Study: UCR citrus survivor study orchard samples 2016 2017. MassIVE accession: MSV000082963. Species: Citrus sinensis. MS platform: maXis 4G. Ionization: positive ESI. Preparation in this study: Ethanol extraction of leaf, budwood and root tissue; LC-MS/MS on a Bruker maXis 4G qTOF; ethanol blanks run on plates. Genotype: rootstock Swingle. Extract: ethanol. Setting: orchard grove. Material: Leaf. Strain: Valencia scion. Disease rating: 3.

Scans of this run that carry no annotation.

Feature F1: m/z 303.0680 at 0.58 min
strong (>30%): 259.098 303.065
medium (5-30%): 143.087 154.015 155.082 232.994 238.978 243.108 244.044 249.246 251.827 258.056 260.103 261.008 261.071 280.931 281.079 301.016

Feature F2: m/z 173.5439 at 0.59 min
strong (>30%): 171.040
medium (5-30%): 81.031 115.970 128.022 133.980 137.028 140.029 140.982 141.004 143.006 150.013 150.969 153.033 161.014 162.036 162.795 170.068 172.028

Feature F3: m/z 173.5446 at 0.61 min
strong (>30%): 162.035 171.041
medium (5-30%): 85.962 87.041 125.002 133.014 133.980 134.937 137.026 138.023 139.005 142.985 145.044 147.041 150.010 156.101 156.962 162.006

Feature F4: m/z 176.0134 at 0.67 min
strong (>30%): 84.947 86.988 106.990 125.006 130.966 132.008 138.997 140.963 147.957 149.094 149.993 151.931 152.958 156.955 158.961 160.082 170.046 173.983

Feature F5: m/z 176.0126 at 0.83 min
strong (>30%): 112.978 120.980 125.002 138.999 147.027 150.011 152.041 156.962 159.004 159.959 170.039
medium (5-30%): 128.847 145.029

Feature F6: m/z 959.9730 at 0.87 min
strong (>30%): 959.982
medium (5-30%): 153.055 245.931 260.928 378.110 526.855 609.515 649.726 663.878 677.974 711.387 733.792 748.256 872.383 894.639 896.948 922.006 957.997

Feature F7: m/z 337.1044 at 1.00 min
strong (>30%): 337.108
medium (5-30%): 85.022 115.070 145.051 156.035 177.030 225.029 248.039 269.920 290.899 294.922 296.910 296.951 304.999 307.086 308.902 335.056 335.132

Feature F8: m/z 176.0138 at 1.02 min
strong (>30%): 129.978 134.995 140.963 143.043 149.061 150.016 150.052 152.006 156.962 158.002 170.963 176.016

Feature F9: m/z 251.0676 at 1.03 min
strong (>30%): 205.025 217.136 234.946 237.954 239.069
medium (5-30%): 167.072 179.054 182.978 196.934 198.918 198.930 209.948 226.952 230.034 230.982

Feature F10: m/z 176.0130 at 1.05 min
strong (>30%): 114.969 126.997 132.034 133.925 138.953 140.958 142.904 150.016 156.962 158.001 170.045 170.958 171.034 176.012

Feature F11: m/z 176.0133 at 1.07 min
strong (>30%): 84.959 88.954 106.990 116.930 125.983 130.014 133.962 136.986 141.074 144.969 148.976 150.051 152.032 156.958 158.003 166.986 170.037 170.963

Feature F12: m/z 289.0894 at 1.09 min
strong (>30%): 251.067 289.091
medium (5-30%): 127.042 131.049 141.023 158.083 183.029 206.948 226.903 229.081 231.055 243.042 244.004 244.945 251.913 264.914 271.070 287.047

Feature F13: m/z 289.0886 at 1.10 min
strong (>30%): 289.090
medium (5-30%): 83.042 137.054 150.058 160.041 177.010 182.998 188.035 229.085 240.038 243.049 244.973 264.892 264.917 268.032 269.082 270.940 285.009

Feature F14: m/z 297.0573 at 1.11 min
strong (>30%): 105.032
medium (5-30%): 97.099 128.988 145.064 184.052 187.033 193.046 206.077 220.051 229.087 248.987 253.917 262.971 269.062 275.258 283.894 294.089 297.059

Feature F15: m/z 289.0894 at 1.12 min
strong (>30%): 229.083 289.089
medium (5-30%): 105.038 116.992 125.068 151.999 187.043 213.074 229.911 240.884 243.056 244.049 250.918 261.096 262.944 267.001 282.975 285.014

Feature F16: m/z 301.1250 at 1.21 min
strong (>30%): 301.125
medium (5-30%): 175.041 229.050 245.035 259.096
weak (<5%): 110.073 128.988 149.140 159.024 161.011 165.046 185.038 209.069 229.087 233.019 256.047 283.178 290.070

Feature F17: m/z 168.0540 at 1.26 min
strong (>30%): 84.959 125.986 143.996 162.008
medium (5-30%): 84.941 99.979 102.968 120.979 126.988 144.984 144.993 150.085

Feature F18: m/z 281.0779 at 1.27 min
strong (>30%): 220.133 281.078
medium (5-30%): 101.059 119.047 140.070 148.052 159.090 160.993 181.128 193.041 201.047 204.948 208.098 229.069 236.098 238.096 257.947 268.069

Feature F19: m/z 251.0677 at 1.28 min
strong (>30%): 234.949 251.068
medium (5-30%): 84.080 105.033 106.018 113.055 158.054 163.040 176.077 186.018 204.044 209.082 210.030 213.050 220.075 223.937 225.986 231.058

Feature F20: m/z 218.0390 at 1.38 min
strong (>30%): 105.033
medium (5-30%): 97.030 106.031 126.054 134.996 150.991 160.993 162.005 172.977 174.995 177.008 184.948 188.968 193.002 195.045 204.022 205.060 208.981

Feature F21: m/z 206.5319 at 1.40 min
strong (>30%): 178.048 179.056
medium (5-30%): 83.048 98.977 105.037 106.035 125.985 130.008 132.044 133.084 139.089 141.024 144.080 149.051 161.007 181.936 182.034 188.034

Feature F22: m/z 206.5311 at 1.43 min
strong (>30%): 105.032
medium (5-30%): 103.075 106.017 112.104 113.961 121.026 123.041 134.995 138.963 146.993 161.999 163.816 168.908 169.005 176.044 178.050 188.079 195.022

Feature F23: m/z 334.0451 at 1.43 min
strong (>30%): 105.033
medium (5-30%): 98.976 119.031 149.059 165.036 197.014 263.996 267.006 279.049 285.016 286.020 287.022 297.059 298.067 332.098
weak (<5%): 110.074 249.003 276.912

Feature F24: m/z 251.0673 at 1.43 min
strong (>30%): 251.070
medium (5-30%): 85.064 105.033 115.032 170.962 177.058 181.095 211.927 218.081 224.996 229.048 229.072 230.008 230.987 231.088 234.993 237.048 238.041

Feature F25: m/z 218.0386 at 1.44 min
strong (>30%): 105.032
medium (5-30%): 106.035 132.979 143.000 149.067 150.990 158.999 160.011 174.990 182.053 185.220 188.050 196.053 204.923 205.053 206.982 207.050 218.041

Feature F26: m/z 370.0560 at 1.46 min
strong (>30%): 145.028 177.056
medium (5-30%): 100.060 105.034 117.031 119.051 128.990 147.043 153.096 188.122 205.047 247.059 280.143 285.020 298.985 315.132 326.203 368.117

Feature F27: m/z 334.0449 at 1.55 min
strong (>30%): 105.032
medium (5-30%): 106.037 149.059 215.014 297.063
weak (<5%): 77.035 123.044 147.029 158.997 160.994 165.035 177.011 179.001 192.051 239.024 280.050 285.010 305.163

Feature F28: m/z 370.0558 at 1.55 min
strong (>30%): 177.054
medium (5-30%): 145.028 178.057 267.000
weak (<5%): 117.032 134.037 146.996 149.059 156.982 158.997 177.009 197.011 206.047 215.018 248.987 257.037 285.008 327.159

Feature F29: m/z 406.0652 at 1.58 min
strong (>30%): 177.054
medium (5-30%): 117.030 145.029 145.047 178.057 199.037 233.028 259.113
weak (<5%): 105.017 110.029 149.064 157.068 179.054 197.079 240.040 327.048 331.140 381.044

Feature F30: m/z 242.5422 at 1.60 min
strong (>30%): 85.024 98.976 112.020 145.045 155.033 160.118 177.008 187.039 189.056 196.025 197.058 200.014 200.992 210.986 229.083 230.006 230.031 238.026

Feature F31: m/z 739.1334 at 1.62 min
strong (>30%): 425.068
medium (5-30%): 177.060 422.066 423.162 425.173 426.073 427.071
weak (<5%): 147.044 233.028 271.057 363.072 386.208 387.152 421.101 423.007 426.113 526.537 582.169

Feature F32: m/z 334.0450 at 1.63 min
strong (>30%): 105.033
medium (5-30%): 106.038 149.062 195.062 279.050 297.060 334.045
weak (<5%): 123.043 127.035 128.040 147.029 197.010 215.021 248.999 267.003 298.057 308.996 315.076

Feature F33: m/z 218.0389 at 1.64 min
strong (>30%): 105.032 177.009 205.055
medium (5-30%): 98.974 106.039 143.000 143.078 150.986 158.996 161.013 165.010 169.001 174.983 175.025 192.972 192.998 196.065 207.041

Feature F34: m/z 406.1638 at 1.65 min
strong (>30%): 259.112 406.163
medium (5-30%): 145.030 145.050 156.082 162.022 174.091 177.053 179.050 260.110 261.111 277.119 331.133
weak (<5%): 76.021 99.079 105.030 332.140 404.138

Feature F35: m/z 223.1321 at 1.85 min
strong (>30%): 149.060 159.115 167.070 205.121 223.130
medium (5-30%): 81.069 85.029 107.047 109.102 119.084 121.064 121.100 123.045 161.095 163.073 163.108 170.059 179.057

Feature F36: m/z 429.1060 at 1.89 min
strong (>30%): 271.125 297.094 315.111
medium (5-30%): 147.041 159.031 165.088 177.050 229.083 254.118 264.064 279.085 280.093 317.098 343.103 365.063 383.093 410.119 427.187

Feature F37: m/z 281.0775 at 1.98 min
strong (>30%): 120.045 281.074
medium (5-30%): 85.027 99.116 123.982 160.105 174.088 177.050 177.087 192.132 202.164 222.060 235.049 239.045 256.021 262.063 265.034 273.099

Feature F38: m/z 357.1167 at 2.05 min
strong (>30%): 197.119 357.112
medium (5-30%): 163.111 200.057 207.065 220.026 238.227 243.069 246.078 301.110 312.128 313.126 317.064 323.086 327.961 329.132 337.071 355.160

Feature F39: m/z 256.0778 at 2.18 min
strong (>30%): 149.010 158.996 189.128 191.023 207.139 219.021 229.044 244.995 256.076
medium (5-30%): 105.069 141.069 147.110 173.011 177.051 189.059 195.018 202.986 205.052

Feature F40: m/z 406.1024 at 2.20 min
strong (>30%): 406.103
medium (5-30%): 129.053 177.005 207.062 210.027 219.016 269.051 281.053 283.127 325.074 350.084 357.163 366.993 382.380 386.045 386.131 401.168 404.279

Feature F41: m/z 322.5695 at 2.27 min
strong (>30%): 254.043 281.080 311.064 313.072 320.066
medium (5-30%): 75.045 161.054 180.029 195.016 207.039 214.041 217.018 218.033 245.042 257.038 280.031 299.096 302.056

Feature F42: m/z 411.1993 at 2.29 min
strong (>30%): 411.199
medium (5-30%): 121.104 127.011 128.069 177.055 183.115 185.090 188.092 252.096 275.026 313.068 322.109 385.065 388.905 399.095 403.151
weak (<5%): 97.104 230.088

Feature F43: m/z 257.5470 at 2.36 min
strong (>30%): 217.055 229.047
medium (5-30%): 98.974 157.026 174.026 201.007 205.050 227.065 227.093 231.104 234.950 236.943 243.099 244.073 246.037 250.933 252.950 254.043

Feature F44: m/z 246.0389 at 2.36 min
strong (>30%): 98.974 127.036 161.070 189.055 229.006 237.031
medium (5-30%): 149.099 179.040 179.104 187.107 190.098 191.047 202.984 205.100 206.087 211.058 225.001 243.021

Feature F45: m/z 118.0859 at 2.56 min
strong (>30%): 118.086
medium (5-30%): 78.984

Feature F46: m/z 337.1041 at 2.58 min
strong (>30%): 337.105
medium (5-30%): 152.037 177.032 189.040 190.063 231.115 258.902 260.061 291.088 295.906 297.044 305.968 312.061 315.117 317.084
weak (<5%): 127.035 148.050 320.124

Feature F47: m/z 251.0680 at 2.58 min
strong (>30%): 81.068 93.069 107.083 135.117 136.111 159.001 166.090 181.106 191.023 220.066 229.070 234.929 234.955 238.082 251.068
medium (5-30%): 112.998 137.137 244.997

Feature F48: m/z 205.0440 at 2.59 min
strong (>30%): 171.047 205.043
medium (5-30%): 98.976 105.035 105.068 119.047 127.042 147.048 147.092 148.122 158.995 160.019 170.045 177.007 183.052 192.005 193.029 197.036

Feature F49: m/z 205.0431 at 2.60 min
strong (>30%): 205.044
medium (5-30%): 119.007 128.023 135.110 147.117 158.006 169.104 171.034 173.012 175.037 192.035

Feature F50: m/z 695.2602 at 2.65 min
strong (>30%): 299.116 403.125
medium (5-30%): 133.101 207.070 263.098 281.103 300.120 317.125 367.101 371.133 385.114 464.137 471.118 489.146 505.245 523.258 693.261 695.258

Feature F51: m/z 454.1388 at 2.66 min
strong (>30%): 207.098 281.108 299.117 317.126 385.123 403.127
medium (5-30%): 179.071 206.065 206.981 218.084 229.080 245.086 263.096 282.119 316.350 339.220 432.076 437.247

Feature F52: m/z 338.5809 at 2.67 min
strong (>30%): 271.058
medium (5-30%): 128.984 150.055 158.996 185.082 197.106 214.059 215.035 217.041 237.028 272.062 273.032 291.036 313.930 315.020 318.071 320.911 327.074

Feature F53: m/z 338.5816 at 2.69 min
strong (>30%): 219.024 271.062 319.131
medium (5-30%): 87.044 95.088 125.063 153.018 159.000 177.823 203.179 237.033 242.081 250.267 255.759 272.037 295.066 317.056 318.072

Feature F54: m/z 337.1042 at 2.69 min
strong (>30%): 337.105
medium (5-30%): 81.067 85.027 167.004 187.071 206.103 229.034 229.082 231.151 234.073 271.058 287.133 294.913 297.196 326.996 327.064 330.127 335.063

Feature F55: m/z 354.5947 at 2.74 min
strong (>30%): 153.016 177.057 303.087 325.073 334.082 343.086
medium (5-30%): 143.003 179.036 219.015 237.027 254.005 270.057 301.072 304.089 326.090 327.019 335.049 344.015

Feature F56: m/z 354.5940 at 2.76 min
strong (>30%): 303.086 325.074 334.082 343.085
medium (5-30%): 85.029 110.037 129.052 153.019 177.060 203.023 273.072 303.017 317.082 326.016 327.070 335.058 341.037 345.021

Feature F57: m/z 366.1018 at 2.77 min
strong (>30%): 153.018 207.064 303.085 325.075 334.082 343.087
medium (5-30%): 85.029 124.991 175.039 177.055 201.006 203.022 219.019 237.028 252.043 304.088 335.085 359.048

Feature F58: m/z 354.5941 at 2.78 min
strong (>30%): 153.017 303.084 325.071 334.082 343.088
medium (5-30%): 85.028 177.054 185.010 201.009 207.065 237.025 252.999 285.074 291.041 301.078 303.045 304.089 317.069

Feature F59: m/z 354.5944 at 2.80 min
strong (>30%): 325.073 334.084 343.088
medium (5-30%): 131.003 154.022 177.053 185.009 191.023 203.027 214.984 237.023 301.076 302.073 303.079 312.083 333.062 345.028 347.141

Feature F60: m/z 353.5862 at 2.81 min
strong (>30%): 301.070
medium (5-30%): 105.031 137.059 144.973 159.035 169.077 177.002 180.947 212.946 232.996 254.039 258.049 271.088 286.043 302.071 325.067 333.089 335.135

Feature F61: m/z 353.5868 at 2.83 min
strong (>30%): 286.049 301.073 302.075 333.077
medium (5-30%): 149.965 175.021 182.045 189.006 200.957 207.066 219.015 287.053 322.102 325.065 331.920 342.006 342.078 343.083

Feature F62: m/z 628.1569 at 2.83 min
strong (>30%): 301.070
medium (5-30%): 286.052 302.074 303.091 359.281 375.039 378.026 393.050 394.054 463.122 609.180 628.157
weak (<5%): 323.049 357.029 360.282 395.052 464.125 610.176

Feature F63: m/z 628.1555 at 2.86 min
strong (>30%): 123.124 129.054 153.125 163.112 169.122 287.240 289.149 301.066 303.083 305.247 307.255 311.055 323.259 324.261 343.271 359.287 393.047 625.277

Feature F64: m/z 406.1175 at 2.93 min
strong (>30%): 297.101
medium (5-30%): 253.109 269.105 279.092 298.100 315.112 339.112 383.102
weak (<5%): 213.038 223.941 235.098 251.102 261.075 271.123 280.083 320.095 383.058 384.103

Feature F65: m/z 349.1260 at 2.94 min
strong (>30%): 349.126
medium (5-30%): 176.010 207.003 222.018 245.115 274.059 317.086 347.076
weak (<5%): 126.996 167.079 220.019 230.039 243.115 289.113 332.045 336.408 337.001 339.651

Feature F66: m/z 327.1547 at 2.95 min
strong (>30%): 145.069 150.036 173.010 183.077 205.125 211.076 215.064 223.130 223.168 239.067 241.050 243.060 264.086 271.064 271.098 285.120 297.113 313.231

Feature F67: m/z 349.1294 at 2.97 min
strong (>30%): 155.000 317.065 340.066 341.155
medium (5-30%): 123.032 147.045 173.065 182.085 200.982 207.055 231.033 238.044 267.112 302.908 311.080 332.073 332.096 347.024

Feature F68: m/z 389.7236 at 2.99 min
strong (>30%): 389.724
medium (5-30%): 209.160 229.082 254.160 296.054 302.069 327.105 344.171 346.087 349.145 358.092 367.087 367.132 372.893 375.725 376.101 376.229 388.164

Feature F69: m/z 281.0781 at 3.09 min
strong (>30%): 281.075
medium (5-30%): 116.968 163.964 189.009 190.104 191.132 195.089 201.044 246.984 250.940 262.187 263.084 268.080 275.701 279.165

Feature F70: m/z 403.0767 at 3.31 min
strong (>30%): 280.145 317.066 350.082 372.073 403.078
medium (5-30%): 226.973 230.063 245.084 259.094 261.048 271.130 272.129 327.122 331.155 349.097 351.038 383.103 390.139

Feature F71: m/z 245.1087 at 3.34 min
strong (>30%): 245.108
medium (5-30%): 86.951 97.096 145.104 148.991 151.993 181.066 185.051 189.057 201.053 210.068 221.012 226.248 229.090 230.091 232.935 236.095 239.107

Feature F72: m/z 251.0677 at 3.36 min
strong (>30%): 251.064
medium (5-30%): 95.084 113.056 135.030 137.131 155.045 155.087 173.005 195.929 203.916 208.943 210.940 220.104 227.057 232.135 234.939 244.086 249.086

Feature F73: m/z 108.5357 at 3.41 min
strong (>30%): 95.012 96.008 98.970

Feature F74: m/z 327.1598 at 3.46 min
strong (>30%): 327.161
medium (5-30%): 165.139 183.075 198.134 239.066 244.132 253.093 255.068 271.092 275.139 279.164 280.158 297.113 301.148 316.155 318.105 323.064 325.154
